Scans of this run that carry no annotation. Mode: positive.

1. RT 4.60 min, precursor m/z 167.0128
m/z = 57.0453; 70.0658; 80.9457; 81.0703; 84.9602; 92.0498; 93.0577; 98.9561; 102.9706; 107.0857; 109.0649; 116.9665; 128.9510; 139.9823; 144.9608; 146.9610; 154.9694
Relative intensity = 3; 4; 6; 4; 100; 4; 3; 3; 10; 5; 3; 18; 7; 17; 7; 4; 6

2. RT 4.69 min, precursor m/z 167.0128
m/z = 57.0452; 80.9456; 81.0701; 84.9602; 92.0501; 93.0575; 102.9707; 116.9663; 125.9864; 128.9510; 139.9820; 144.9604; 146.9610; 154.9691
Relative intensity = 4; 5; 4; 100; 5; 4; 8; 17; 3; 5; 16; 7; 4; 4

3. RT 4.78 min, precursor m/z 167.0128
m/z = 57.0453; 70.0656; 80.9455; 81.0702; 84.9601; 92.0498; 93.0578; 102.9707; 107.0858; 116.9662; 121.1012; 128.9509; 139.9821; 144.9610; 146.9616
Relative intensity = 4; 3; 6; 4; 100; 4; 4; 12; 5; 18; 3; 7; 16; 8; 3

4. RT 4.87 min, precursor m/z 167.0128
m/z = 57.0452; 80.9454; 81.0701; 84.9602; 92.0499; 93.0575; 95.0858; 102.9706; 107.0857; 109.0649; 116.9664; 125.9861; 128.9507; 139.9819; 143.9967; 144.9607; 146.9608; 154.9691
Relative intensity = 4; 4; 4; 100; 5; 4; 3; 12; 5; 3; 18; 4; 7; 16; 4; 6; 4; 4

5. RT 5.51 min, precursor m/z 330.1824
m/z = 57.0704; 74.0972; 80.9483; 128.0329; 163.1491; 203.1065; 211.1122; 215.1091; 227.1065; 227.1444; 228.1102; 229.1215; 253.1591; 269.1534; 270.1577; 271.1689; 271.2034; 273.2207; 285.1847; 297.1490; 298.1532; 315.1589
Relative intensity = 7; 26; 6; 5; 5; 6; 16; 6; 43; 5; 6; 6; 10; 100; 22; 20; 5; 5; 6; 7; 12; 8

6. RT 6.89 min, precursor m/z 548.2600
m/z = 57.0707; 60.9188; 64.9781; 74.0971; 178.0498; 179.0525; 185.0108; 220.0603; 221.0630; 235.7771; 271.2013; 402.7703
Relative intensity = 5; 4; 5; 43; 100; 12; 5; 55; 9; 5; 5; 5

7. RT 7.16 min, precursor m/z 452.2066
m/z = 57.0706; 74.0970; 75.1001; 173.0582; 177.0544; 203.0851; 231.0806; 232.0855; 259.0737; 260.0806; 287.0697; 288.0749; 319.0969; 320.0984; 347.0920; 379.1166; 380.1195
Relative intensity = 15; 100; 5; 4; 3; 6; 10; 4; 4; 4; 11; 5; 26; 6; 14; 20; 7

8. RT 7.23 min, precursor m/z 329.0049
m/z = 74.0970; 95.0860; 98.9845; 147.0808; 149.0953; 165.0909; 174.9921; 187.0748; 187.1118; 213.1270; 227.1432; 267.1372; 269.1576; 269.1900; 279.1366; 297.1483
Relative intensity = 13; 3; 100; 9; 3; 3; 6; 4; 4; 3; 4; 5; 3; 12; 3; 8

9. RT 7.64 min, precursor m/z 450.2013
m/z = 57.0706; 74.0970; 217.2569; 409.1747; 410.1783; 411.1784
Relative intensity = 3; 20; 10; 100; 25; 4

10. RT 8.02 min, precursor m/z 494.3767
m/z = 57.0705; 74.0970; 75.1003; 84.0782; 101.1046; 147.1097; 148.0937; 165.1203; 191.0994; 209.1100; 235.0888; 265.1740
Relative intensity = 11; 100; 5; 12; 7; 37; 4; 11; 33; 40; 7; 4

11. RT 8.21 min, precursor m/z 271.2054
m/z = 57.0706; 81.0703; 88.0762; 93.0704; 95.0858; 105.0701; 106.0865; 107.0856; 109.1011; 119.0855; 131.0854; 133.1015; 145.1005; 147.1167; 149.0958; 157.1009; 159.1161; 173.1323; 197.1332; 213.1641; 253.1944; 271.2041
Relative intensity = 42; 43; 67; 36; 71; 38; 71; 58; 54; 39; 38; 38; 43; 56; 45; 37; 65; 48; 42; 47; 49; 100

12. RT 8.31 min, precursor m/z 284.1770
m/z = 67.0547; 81.0699; 85.0651; 95.0858; 119.0857; 171.0806; 171.1167; 183.0803; 184.0833; 197.1319; 199.1114; 211.1117; 212.1138; 213.1274; 214.1309; 217.8439; 226.1348; 227.1390; 239.1786; 267.1740; 269.1530; 284.1775
Relative intensity = 4; 4; 7; 5; 3; 14; 4; 40; 6; 4; 5; 21; 4; 100; 17; 9; 58; 15; 4; 4; 3; 12

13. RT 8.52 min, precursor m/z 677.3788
m/z = 74.0970; 343.1660; 361.1750; 361.2275; 362.1789; 363.1823
Relative intensity = 9; 10; 100; 3; 25; 4

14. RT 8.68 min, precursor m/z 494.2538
m/z = 57.0705; 74.0970; 107.0856; 113.8406; 252.2527; 327.7861; 349.7677; 373.1078; 388.1300; 389.1300; 403.1532; 404.1579
Relative intensity = 13; 100; 5; 4; 6; 6; 5; 15; 22; 7; 31; 13

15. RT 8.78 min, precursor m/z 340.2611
m/z = 57.0706; 74.0970; 75.1003; 98.9846; 155.0470
Relative intensity = 12; 100; 5; 45; 4

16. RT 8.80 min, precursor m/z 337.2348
m/z = 57.0706; 74.0970; 98.9846; 155.0472; 181.0834; 337.2335
Relative intensity = 13; 100; 41; 5; 3; 14

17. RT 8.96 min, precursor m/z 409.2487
m/z = 57.0707; 74.0970; 75.1004; 81.0704; 95.0859; 105.0698; 109.1016; 123.1164; 133.1011; 195.1170; 251.1794; 336.1601; 337.1633; 365.1704
Relative intensity = 13; 100; 8; 4; 5; 3; 4; 3; 6; 4; 6; 14; 7; 4

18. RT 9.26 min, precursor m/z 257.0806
m/z = 69.0704; 81.0702; 95.0860; 107.0855; 109.1012; 119.0857; 121.1010; 133.1010; 135.1169; 145.1008; 147.1161; 157.1015; 159.1169; 161.1318; 171.1163; 173.1325; 187.1475; 201.1633; 214.0618; 219.9292; 242.0565; 257.0805
Relative intensity = 6; 8; 9; 5; 7; 5; 6; 6; 5; 5; 5; 5; 6; 5; 5; 9; 5; 6; 6; 6; 5; 100

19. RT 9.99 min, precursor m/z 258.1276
m/z = 57.0705; 69.0705; 81.0704; 83.0858; 93.0701; 95.0857; 107.0861; 109.1013; 119.0855; 121.1012; 133.1013; 135.1166; 147.1172; 157.1014; 159.1158; 161.1325; 187.1479; 203.1428; 211.1079; 229.1193; 243.2101; 258.1276
Relative intensity = 3; 3; 4; 3; 2; 3; 2; 2; 3; 2; 2; 2; 3; 3; 3; 2; 3; 2; 3; 3; 3; 100

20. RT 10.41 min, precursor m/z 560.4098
m/z = 57.0705; 74.0970; 107.0852; 169.0642; 199.1118; 200.1187; 212.1198; 213.1233; 215.1058; 270.1609; 271.1644; 280.2627; 281.2649; 303.3103; 303.3456; 308.2935; 381.1403; 526.8909
Relative intensity = 12; 100; 3; 4; 12; 13; 12; 4; 4; 36; 7; 11; 4; 4; 4; 10; 6; 3

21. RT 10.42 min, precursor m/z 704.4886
m/z = 57.0706; 74.0970; 75.1002; 95.0859; 133.1013; 211.1481; 253.1949; 269.1899; 299.1996
Relative intensity = 12; 100; 3; 3; 5; 5; 11; 8; 7

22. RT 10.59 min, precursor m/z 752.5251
m/z = 57.0706; 74.0970; 75.1002; 185.0963; 198.1041; 199.1107; 218.0675; 255.1742; 330.2176; 350.2234; 351.2257
Relative intensity = 14; 100; 5; 7; 18; 10; 6; 8; 6; 29; 9

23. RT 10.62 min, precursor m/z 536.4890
m/z = 57.0706; 74.0970; 75.1005; 89.0602; 217.1152; 281.2949; 282.2785; 283.2827; 299.3046
Relative intensity = 11; 100; 5; 3; 6; 5; 28; 4; 5

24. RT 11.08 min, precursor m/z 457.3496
m/z = 57.0705; 74.0677; 74.0970; 80.9481; 90.9773; 157.1026; 295.8001; 303.1768; 303.3370; 457.3517
Relative intensity = 9; 5; 85; 5; 6; 5; 5; 5; 10; 100

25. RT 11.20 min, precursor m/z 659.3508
m/z = 57.0706; 74.0970; 89.0603; 133.0856; 319.1667; 320.1701; 321.1732; 360.1933; 363.1739
Relative intensity = 4; 26; 11; 5; 100; 29; 3; 9; 3

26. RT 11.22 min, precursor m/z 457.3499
m/z = 54.9631; 57.0707; 74.0970; 129.9877; 134.8859; 174.8437; 217.9963; 303.3437; 394.7694; 457.3518
Relative intensity = 5; 6; 69; 7; 6; 5; 27; 8; 5; 100

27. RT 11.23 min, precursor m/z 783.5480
m/z = 74.0970; 297.1846; 298.1881; 299.1923; 637.3707; 638.3708
Relative intensity = 22; 100; 26; 4; 8; 4

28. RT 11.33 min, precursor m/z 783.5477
m/z = 57.0705; 74.0970; 297.1848; 298.1880; 299.1923; 637.3706; 638.3741
Relative intensity = 6; 50; 100; 28; 3; 6; 5

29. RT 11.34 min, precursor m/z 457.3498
m/z = 74.0970; 80.9483; 90.9772; 129.9878; 303.3235; 345.3055; 457.3528
Relative intensity = 51; 6; 11; 12; 5; 6; 100

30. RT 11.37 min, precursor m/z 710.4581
m/z = 74.0970; 297.1846; 298.1880; 299.1927
Relative intensity = 15; 100; 26; 4

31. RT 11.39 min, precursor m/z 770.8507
m/z = 57.0706; 59.0498; 71.0859; 74.0970; 90.9771; 121.1011; 158.9641; 226.9249; 226.9512; 294.9393; 303.3426; 362.9253; 528.1699; 721.4452
Relative intensity = 10; 3; 4; 39; 66; 3; 62; 3; 100; 4; 4; 9; 3; 3

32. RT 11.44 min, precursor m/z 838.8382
m/z = 69.0706; 74.0970; 81.0704; 90.9771; 95.0860; 135.1166; 158.9641; 191.1795; 220.2539; 226.9515; 226.9771; 227.9559; 294.9378; 362.9261
Relative intensity = 3; 50; 3; 46; 5; 3; 47; 4; 10; 100; 5; 6; 7; 19

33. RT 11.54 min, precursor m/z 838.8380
m/z = 69.0705; 74.0969; 81.0707; 90.9772; 95.0858; 158.9641; 191.1798; 220.2593; 226.9514; 294.9375; 362.9259; 430.9125
Relative intensity = 3; 40; 3; 47; 4; 51; 3; 7; 100; 5; 16; 5

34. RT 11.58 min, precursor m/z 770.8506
m/z = 57.0707; 74.0971; 90.9771; 158.9640; 226.9514; 226.9771; 227.9551; 362.9268
Relative intensity = 6; 21; 60; 56; 100; 4; 3; 10

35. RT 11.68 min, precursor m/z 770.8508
m/z = 57.0705; 74.0969; 90.9771; 158.9641; 226.9515; 227.9548; 294.9397; 362.9260
Relative intensity = 4; 17; 65; 57; 100; 4; 3; 12

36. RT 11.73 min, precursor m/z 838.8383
m/z = 59.0498; 74.0971; 90.9771; 158.9641; 226.9515; 227.9549; 294.9386; 362.9257; 430.9118
Relative intensity = 5; 20; 45; 54; 100; 4; 6; 17; 5

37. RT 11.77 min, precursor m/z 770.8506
m/z = 57.0704; 74.0970; 90.9771; 158.9642; 226.9514; 227.9546; 294.9379; 362.9248
Relative intensity = 4; 14; 63; 56; 100; 4; 4; 9

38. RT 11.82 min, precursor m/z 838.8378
m/z = 59.0498; 74.0970; 90.9771; 158.9640; 226.9513; 227.9546; 294.9385; 362.9257; 430.9119
Relative intensity = 3; 18; 49; 49; 100; 5; 6; 17; 5

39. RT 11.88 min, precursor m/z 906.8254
m/z = 74.0970; 90.9771; 158.9640; 226.9514; 227.9552; 294.9366; 362.9267; 430.9128
Relative intensity = 24; 45; 50; 100; 4; 5; 22; 9

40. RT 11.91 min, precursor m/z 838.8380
m/z = 74.0970; 90.9771; 158.9639; 226.9513; 227.9542; 294.9389; 362.9255; 430.9125
Relative intensity = 15; 45; 52; 100; 4; 5; 18; 4

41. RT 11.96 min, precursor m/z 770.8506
m/z = 57.0705; 74.0970; 90.9771; 158.9641; 226.9513; 227.9545; 294.9382; 362.9261
Relative intensity = 3; 10; 65; 60; 100; 4; 4; 9

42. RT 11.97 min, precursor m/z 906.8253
m/z = 74.0970; 90.9771; 158.9640; 226.9514; 227.9542; 294.9373; 362.9264; 430.9157
Relative intensity = 23; 44; 51; 100; 4; 6; 20; 7

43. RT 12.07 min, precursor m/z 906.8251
m/z = 74.0970; 90.9771; 158.9640; 217.9176; 226.9514; 227.9541; 294.9382; 362.9266; 430.9150
Relative intensity = 17; 49; 54; 9; 100; 3; 6; 20; 7

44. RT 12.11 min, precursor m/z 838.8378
m/z = 74.0970; 90.9771; 158.9641; 226.9514; 227.9549; 294.9382; 362.9266; 430.9153
Relative intensity = 13; 45; 52; 100; 4; 5; 17; 5

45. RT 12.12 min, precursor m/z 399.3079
m/z = 62.9824; 73.0289; 74.0970; 85.9980; 90.9772; 129.9876; 158.9641; 197.9742; 265.9614; 399.3093
Relative intensity = 23; 5; 20; 8; 37; 100; 9; 12; 5; 66

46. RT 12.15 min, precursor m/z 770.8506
m/z = 74.0970; 90.9771; 158.9640; 226.9514; 227.9550; 294.9390; 362.9258
Relative intensity = 7; 63; 63; 100; 4; 4; 8

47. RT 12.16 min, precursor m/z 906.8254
m/z = 74.0970; 90.9771; 158.9640; 217.9013; 226.9514; 227.9539; 294.9384; 362.9266; 430.9142
Relative intensity = 16; 46; 48; 6; 100; 4; 6; 18; 7

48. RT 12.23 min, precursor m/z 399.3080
m/z = 57.0705; 62.9824; 73.0288; 74.0970; 85.9984; 90.9771; 129.9876; 158.9638; 197.9750; 265.9617; 399.3084
Relative intensity = 4; 25; 7; 18; 5; 43; 100; 11; 14; 3; 67

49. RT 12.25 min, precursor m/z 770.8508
m/z = 74.0969; 90.9771; 158.9641; 226.9515; 227.9550; 362.9251
Relative intensity = 6; 60; 57; 100; 4; 11

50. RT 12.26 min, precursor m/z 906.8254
m/z = 74.0970; 90.9771; 158.9640; 226.9513; 227.9551; 294.9392; 362.9252; 430.9145
Relative intensity = 13; 46; 53; 100; 4; 7; 19; 8

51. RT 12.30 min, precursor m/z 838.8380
m/z = 74.0970; 90.9771; 158.9641; 226.9514; 227.9548; 294.9379; 362.9264; 430.9144
Relative intensity = 10; 48; 52; 100; 4; 4; 17; 5

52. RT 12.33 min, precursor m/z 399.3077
m/z = 62.9823; 73.0289; 74.0969; 85.9982; 90.9771; 129.9876; 158.9641; 197.9756; 219.2655; 265.9626; 303.3265; 399.3085
Relative intensity = 21; 4; 13; 8; 47; 100; 12; 14; 9; 3; 3; 65

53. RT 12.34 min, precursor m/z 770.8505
m/z = 74.0969; 90.9770; 158.9640; 226.9512; 227.9549; 362.9266
Relative intensity = 5; 65; 55; 100; 4; 9

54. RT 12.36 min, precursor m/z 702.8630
m/z = 74.0969; 89.0602; 90.9771; 158.9640; 226.9513; 227.9550; 362.9253
Relative intensity = 3; 6; 69; 63; 100; 4; 5

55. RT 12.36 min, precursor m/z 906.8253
m/z = 74.0970; 90.9771; 158.9641; 226.9514; 227.9539; 294.9388; 362.9259; 430.9134
Relative intensity = 10; 50; 53; 100; 4; 6; 21; 8

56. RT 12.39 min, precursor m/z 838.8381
m/z = 74.0971; 90.9771; 158.9641; 226.9514; 227.9548; 294.9399; 303.3414; 362.9261; 430.9144
Relative intensity = 9; 51; 58; 100; 4; 6; 4; 22; 5

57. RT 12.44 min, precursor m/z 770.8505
m/z = 74.0970; 90.9771; 158.9641; 226.9514; 227.9547; 294.9386; 362.9260
Relative intensity = 5; 65; 58; 100; 4; 4; 10

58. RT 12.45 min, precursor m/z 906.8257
m/z = 74.0970; 90.9771; 158.9641; 217.8938; 226.9514; 227.9546; 294.9384; 362.9262; 430.9139
Relative intensity = 9; 46; 47; 5; 100; 4; 5; 21; 8

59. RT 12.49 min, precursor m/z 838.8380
m/z = 74.0969; 90.9771; 158.9640; 226.9513; 227.9546; 294.9387; 362.9258; 430.9134
Relative intensity = 7; 50; 51; 100; 5; 5; 18; 5

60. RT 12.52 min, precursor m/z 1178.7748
m/z = 90.9771; 158.9641; 226.9513; 227.9555; 294.9388; 303.3398; 362.9265; 430.9135; 498.9006; 977.6779
Relative intensity = 21; 32; 100; 4; 5; 4; 23; 27; 4; 5

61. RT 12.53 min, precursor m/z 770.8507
m/z = 74.0971; 90.9771; 158.9640; 226.9513; 227.9551; 294.9388; 362.9265
Relative intensity = 5; 69; 67; 100; 5; 4; 10

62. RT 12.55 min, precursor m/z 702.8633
m/z = 89.0601; 90.9771; 158.9641; 226.9514; 227.9547; 362.9264
Relative intensity = 5; 72; 61; 100; 4; 6

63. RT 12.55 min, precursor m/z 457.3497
m/z = 74.0971; 80.9484; 90.9769; 120.9861; 129.9877; 145.8361; 184.8880; 261.1297; 366.4074; 457.3519
Relative intensity = 21; 3; 5; 3; 5; 2; 5; 3; 2; 100

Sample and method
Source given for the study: environmental samples
Acquired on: Q Exactive HF
Preparation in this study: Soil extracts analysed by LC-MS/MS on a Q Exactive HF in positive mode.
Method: positive mode LC-MS/MS, Q Exactive HF
Material: forest soil
Setting: forest
Study: Tuebingen Forest Soil Meta-Metabolome
Accession: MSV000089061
